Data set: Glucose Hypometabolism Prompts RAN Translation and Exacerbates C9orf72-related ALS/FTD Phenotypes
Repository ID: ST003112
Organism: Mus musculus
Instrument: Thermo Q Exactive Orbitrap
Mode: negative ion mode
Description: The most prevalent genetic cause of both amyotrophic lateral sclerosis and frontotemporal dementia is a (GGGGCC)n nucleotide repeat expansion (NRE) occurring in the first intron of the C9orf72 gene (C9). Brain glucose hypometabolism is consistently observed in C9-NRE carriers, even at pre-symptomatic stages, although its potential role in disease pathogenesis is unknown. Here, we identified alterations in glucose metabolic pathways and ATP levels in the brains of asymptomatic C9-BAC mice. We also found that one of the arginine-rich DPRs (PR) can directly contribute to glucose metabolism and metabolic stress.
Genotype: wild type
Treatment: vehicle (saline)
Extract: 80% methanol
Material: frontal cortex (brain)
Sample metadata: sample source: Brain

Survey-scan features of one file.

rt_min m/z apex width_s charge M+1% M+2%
7.27 128.074 2.0e4 42 - - -
7.29 129.039 3.0e5 121 1 14 -
7.29 149.045 2.0e5 20 - - -
7.29 253.031 1.2e5 47 - - -
7.29 334.078 6.4e4 11 - - -
7.29 229.000 4.2e4 41 - - -
7.29 147.066 4.0e4 13 - - -
7.29 197.045 3.9e4 14 - - -
7.29 128.040 3.8e4 58 - - -
7.29 128.030 3.1e4 37 - - -
7.29 172.025 2.6e4 57 - - -
7.29 196.061 2.2e4 14 - - -
7.29 142.014 2.1e4 152 - - -
7.31 145.051 1.7e5 33 - - -
7.31 147.946 5.4e4 81 - - -
7.31 246.981 4.2e4 32 - - -
7.31 242.065 3.6e4 13 - - -
7.31 304.067 2.6e4 9 - - -
7.31 322.137 2.5e4 8 - - -
7.33 365.036 1.9e5 23 - - -
7.33 221.089 1.8e5 12 - - -
7.33 145.014 1.4e5 43 - - -
7.33 234.034 1.1e5 82 - - -
7.33 209.067 1.1e5 20 - - -
7.33 175.025 4.0e4 38 - - -
7.33 263.012 3.0e4 31 - - -
7.33 118.015 2.6e4 40 - - -
7.35 347.025 2.6e5 23 1 15 -
7.35 85.029 1.8e5 51 - - -
7.35 210.983 1.6e5 43 - - -
7.35 364.052 1.0e5 22 1 16 -
7.35 148.007 7.2e4 13 - - -
7.35 181.072 6.4e4 12 - - -
7.35 305.023 5.3e4 41 - - -
7.35 121.050 2.8e4 13 - - -
7.35 292.031 2.4e4 36 - - -
7.37 228.000 1.8e5 45 - - -
7.37 381.031 6.1e4 40 - - -
7.37 83.014 5.2e4 43 - - -
7.37 169.062 4.5e4 15 - - -
